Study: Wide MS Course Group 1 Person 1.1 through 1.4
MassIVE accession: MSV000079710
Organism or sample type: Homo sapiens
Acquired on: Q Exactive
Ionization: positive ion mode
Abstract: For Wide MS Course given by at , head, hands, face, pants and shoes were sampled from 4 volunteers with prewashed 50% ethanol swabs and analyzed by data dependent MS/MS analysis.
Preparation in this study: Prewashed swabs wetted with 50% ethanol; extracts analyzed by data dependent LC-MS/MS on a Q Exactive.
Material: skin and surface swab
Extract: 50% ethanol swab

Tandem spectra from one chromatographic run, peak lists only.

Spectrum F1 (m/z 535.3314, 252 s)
#M/Z RA
89.0602 158
93.0703 97
95.0860 100
107.0858 118
125.0961 180
184.0731 155
189.1132 101
227.1265 97
477.2830 98
535.3271 999

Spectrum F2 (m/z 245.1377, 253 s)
#M/Z RA
81.0711 131
83.0860 227
97.1015 818
107.0858 288
124.0870 572
125.0961 999
135.0803 119
171.1017 164
189.1118 857
190.1153 120

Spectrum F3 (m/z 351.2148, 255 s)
#M/Z RA
81.0712 174
93.0704 187
95.0860 204
99.0444 189
107.0858 219
109.0651 119
109.1015 131
123.0820 126
125.0960 115
351.2139 999

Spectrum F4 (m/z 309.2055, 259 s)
#M/Z RA
81.0704 572
93.0702 552
95.0859 699
99.0444 794
107.0857 671
123.0805 553
125.0961 556
193.1219 711
291.1942 801
309.2089 999

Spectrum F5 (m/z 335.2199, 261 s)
#M/Z RA
81.0704 50
93.0702 53
95.0869 55
107.0870 71
121.1014 47
123.0806 44
125.0976 55
133.1030 42
317.2083 54
335.2249 999

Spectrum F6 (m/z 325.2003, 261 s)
#M/Z RA
81.0704 841
93.0703 770
95.0859 999
99.0455 662
99.0808 835
107.0858 967
109.0651 663
109.1014 634
125.0962 781
289.1842 646

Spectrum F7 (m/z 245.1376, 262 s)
#M/Z RA
81.0705 181
83.0860 301
89.0237 115
97.1015 835
107.0859 285
124.0871 673
125.0961 999
171.1038 158
189.1119 867
190.1152 134

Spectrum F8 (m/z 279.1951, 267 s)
#M/Z RA
81.0704 858
93.0704 536
95.0495 519
95.0859 945
107.0859 541
109.0650 496
109.1014 587
151.1116 999
163.1115 516
261.1888 487

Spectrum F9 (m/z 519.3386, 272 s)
#M/Z RA
89.0602 178
95.0858 152
97.1015 127
99.0443 134
107.0857 211
109.1014 138
119.0855 124
125.0960 184
171.1376 199
519.3372 999

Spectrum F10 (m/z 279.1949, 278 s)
#M/Z RA
81.0704 778
93.0703 623
95.0859 999
107.0858 629
109.0650 470
109.1013 659
121.1012 554
125.0598 894
127.1117 546
135.1167 512

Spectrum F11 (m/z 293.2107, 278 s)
#M/Z RA
81.0704 572
93.0703 560
95.0495 642
95.0859 636
99.0808 475
107.0858 610
121.1013 524
133.1011 466
151.1116 999
275.2001 687

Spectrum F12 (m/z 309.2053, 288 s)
#M/Z RA
81.0704 521
93.0703 636
95.0858 669
99.0444 999
107.0858 524
109.1013 477
123.0805 446
125.0962 431
291.1953 906
309.2037 899

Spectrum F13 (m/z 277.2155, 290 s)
#M/Z RA
81.0704 928
93.0703 762
95.0859 999
105.0702 444
107.0858 722
109.1014 485
119.0856 491
121.1013 691
133.1012 487
135.1167 561

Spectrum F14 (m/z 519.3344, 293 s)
#M/Z RA
81.0704 132
89.0602 115
95.0859 144
107.0858 185
109.1014 148
121.1014 132
125.0961 172
137.0597 140
149.0958 119
519.3324 999

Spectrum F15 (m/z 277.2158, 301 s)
#M/Z RA
81.0704 828
93.0703 756
95.0859 999
107.0858 693
109.1014 530
119.0855 476
121.1013 550
133.1028 442
135.1167 459
149.0232 411

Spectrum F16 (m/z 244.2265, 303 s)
#M/Z RA
81.0704 292
83.0860 316
85.1016 315
95.0859 476
97.1015 675
109.1014 337
125.0961 673
189.1120 576
226.2159 347
227.2000 999

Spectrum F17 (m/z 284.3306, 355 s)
#M/Z RA
85.1024 296
88.0761 999
102.0917 706

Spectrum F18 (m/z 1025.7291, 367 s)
#M/Z RA
87.0455 9
89.0600 24
115.1129 8
117.0919 7
133.0874 13
173.1560 10
255.2351 8
283.2671 7
307.2676 10
1025.7307 999

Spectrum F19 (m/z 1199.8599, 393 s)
#M/Z RA
89.0606 27
115.1126 34
116.1154 18
117.0918 26
173.1555 32
174.1592 19
606.3021 18
977.2230 16
1012.4724 17
1199.8555 999

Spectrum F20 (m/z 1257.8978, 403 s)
#M/Z RA
89.0608 33
98.0827 23
115.1133 26
133.0865 27
173.1549 44
256.8425 25
303.0319 24
467.2620 27
829.9210 27
1257.8982 999

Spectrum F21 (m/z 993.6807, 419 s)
#M/Z RA
81.0659 12
81.0706 13
87.0454 12
89.0611 62
133.0872 18
177.1146 13
499.8391 12
845.2684 14
847.0626 13
993.6833 999

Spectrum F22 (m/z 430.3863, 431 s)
#M/Z RA
85.0297 39
90.9771 90
158.9637 91
164.0853 61
165.0907 150
205.1248 32
226.9544 41
311.2938 999
312.2971 275
430.3860 334

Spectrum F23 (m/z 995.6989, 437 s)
#M/Z RA
87.0451 6
97.0660 6
115.0768 14
117.0913 18
995.6991 999

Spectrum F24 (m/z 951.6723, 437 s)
#M/Z RA
89.0610 9
951.6727 999

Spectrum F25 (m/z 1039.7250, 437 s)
#M/Z RA
87.0449 5
89.0607 10
257.9374 5
269.2520 24
788.0016 5
793.2756 5
1039.7255 999

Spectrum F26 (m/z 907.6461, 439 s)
#M/Z RA
89.0610 7
907.6468 999

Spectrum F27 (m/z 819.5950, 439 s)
#M/Z RA
87.0451 10
89.0601 18
117.0924 10
133.0866 5
269.2509 15
819.5951 999

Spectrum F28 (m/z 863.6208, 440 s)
#M/Z RA
89.0610 14
117.0920 6
133.0872 9
269.2467 30
863.6204 999

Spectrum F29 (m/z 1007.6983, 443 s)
#M/Z RA
89.0606 8
133.0869 5
284.2718 6
853.5329 7
1007.6987 999

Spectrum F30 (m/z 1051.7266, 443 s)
#M/Z RA
81.0708 8
89.0608 18
133.0875 11
160.9688 8
275.7077 8
283.2682 10
547.9480 9
610.1772 9
817.7075 10
1051.7247 999

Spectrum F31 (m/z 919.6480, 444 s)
#M/Z RA
87.0450 11
89.0603 20
133.0872 6
281.2495 6
283.2678 15
765.4855 5
919.6460 999

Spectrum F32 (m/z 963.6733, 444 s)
#M/Z RA
81.0711 7
87.0452 6
89.0606 9
133.0868 7
283.2676 20
309.2816 6
527.3824 5
809.5121 9
896.1018 6
963.6724 999

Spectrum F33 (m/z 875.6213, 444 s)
#M/Z RA
89.0609 16
133.0873 10
283.2672 10
721.4677 10
875.6200 999

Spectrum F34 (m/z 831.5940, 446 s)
#M/Z RA
89.0610 15
133.0874 11
283.2661 6
677.4299 5
831.5944 999

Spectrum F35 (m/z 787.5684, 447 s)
#M/Z RA
89.0602 20
133.0874 12
787.5677 999

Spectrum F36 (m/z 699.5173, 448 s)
#M/Z RA
83.0865 6
87.0454 7
89.0603 38
90.9779 6
95.0866 7
117.0926 8
133.0875 16
281.2490 12
283.2663 19
699.5156 999

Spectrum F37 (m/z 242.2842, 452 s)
#M/Z RA
107.9685 97
136.0886 33
142.1609 78
161.0844 249
179.0955 64
186.2242 34
202.1086 325
220.1229 187
226.1805 52
242.2881 999

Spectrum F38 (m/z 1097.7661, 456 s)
#M/Z RA
85.1024 7
87.0455 6
89.0610 26
133.0867 8
283.2625 196
311.2998 9
625.3088 6
892.5212 7
1097.7664 999

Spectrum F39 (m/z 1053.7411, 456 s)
#M/Z RA
299.0646 7
1053.7406 999

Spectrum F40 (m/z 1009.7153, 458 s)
#M/Z RA
283.2654 9
1009.7145 999

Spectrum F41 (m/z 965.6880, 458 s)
#M/Z RA
965.6882 999

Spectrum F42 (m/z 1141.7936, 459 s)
#M/Z RA
95.1295 11
104.0725 11
107.0432 10
144.9783 12
370.0918 12
552.7045 13
592.9095 13
755.0136 15
1018.8707 14
1141.7932 999

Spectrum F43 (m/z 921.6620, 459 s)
#M/Z RA
89.0609 7
921.6618 999

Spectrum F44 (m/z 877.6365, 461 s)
#M/Z RA
89.0602 10
133.0876 6
877.6363 999

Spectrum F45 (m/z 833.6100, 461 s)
#M/Z RA
89.0603 13
133.0872 7
833.6099 999

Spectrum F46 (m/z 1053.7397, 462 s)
#M/Z RA
89.0608 25
91.0584 13
98.0724 11
114.9001 12
164.9219 19
283.2675 52
375.1142 15
655.6965 13
812.2219 15
1053.7413 999

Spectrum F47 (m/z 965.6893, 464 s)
#M/Z RA
87.0448 13
89.0602 55
117.0919 8
133.0877 36
869.7405 7
931.9683 8
940.1829 11
940.3762 10
940.5649 7
965.6886 999

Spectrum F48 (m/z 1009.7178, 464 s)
#M/Z RA
87.0452 43
89.0602 165
133.0878 86
177.1136 24
905.3473 22
907.1099 21
913.7658 50
914.1605 24
949.1871 23
1009.7162 999

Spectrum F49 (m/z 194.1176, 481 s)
#M/Z RA
89.0612 77
109.9603 165
113.9654 474
131.9760 264
135.0459 509
149.9636 121
170.9756 87
172.9801 107
188.9274 79
194.1207 999

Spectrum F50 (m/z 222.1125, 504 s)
#M/Z RA
113.9651 201
119.0495 204
141.9604 214
155.9746 999
156.9846 390
159.9691 246
177.9563 548
178.1229 208
200.9753 837
222.1158 517

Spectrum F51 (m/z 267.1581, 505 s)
#M/Z RA
84.9607 70
95.0864 74
121.1021 56
188.8970 55
209.1180 105
216.8908 645
234.9048 339
243.8923 79
244.8854 999
267.1608 493

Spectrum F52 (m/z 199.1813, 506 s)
#M/Z RA
100.0760 242
128.9507 999
135.9453 356
140.0468 293
146.9611 730
153.9558 241
155.9746 250
158.9613 364
194.9434 324
199.1806 318

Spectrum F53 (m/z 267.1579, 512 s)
#M/Z RA
99.0454 165
188.8973 66
209.1190 87
216.8941 511
220.9076 82
234.9009 300
243.8922 76
244.8858 999
245.8908 90
267.1610 534

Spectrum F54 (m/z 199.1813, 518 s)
#M/Z RA
100.0771 312
128.9508 999
135.9453 342
140.0466 325
146.9613 684
153.9580 239
155.9767 236
158.9633 390
194.9435 321
199.1804 392

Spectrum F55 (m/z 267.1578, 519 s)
#M/Z RA
81.0711 83
95.0867 94
99.0451 112
209.1194 118
216.8905 591
234.9052 390
244.8898 999
245.8892 117
249.1491 84
267.1570 579

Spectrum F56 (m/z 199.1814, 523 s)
#M/Z RA
100.0760 209
128.9507 999
135.9470 348
140.0467 328
146.9612 669
153.9556 257
155.9745 285
158.9633 405
194.9430 305
199.1807 244

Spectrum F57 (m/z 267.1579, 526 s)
#M/Z RA
99.0452 116
109.0658 109
209.1195 99
216.8907 464
220.9073 107
234.9015 386
244.8621 114
244.8897 999
245.8886 119
267.1606 746
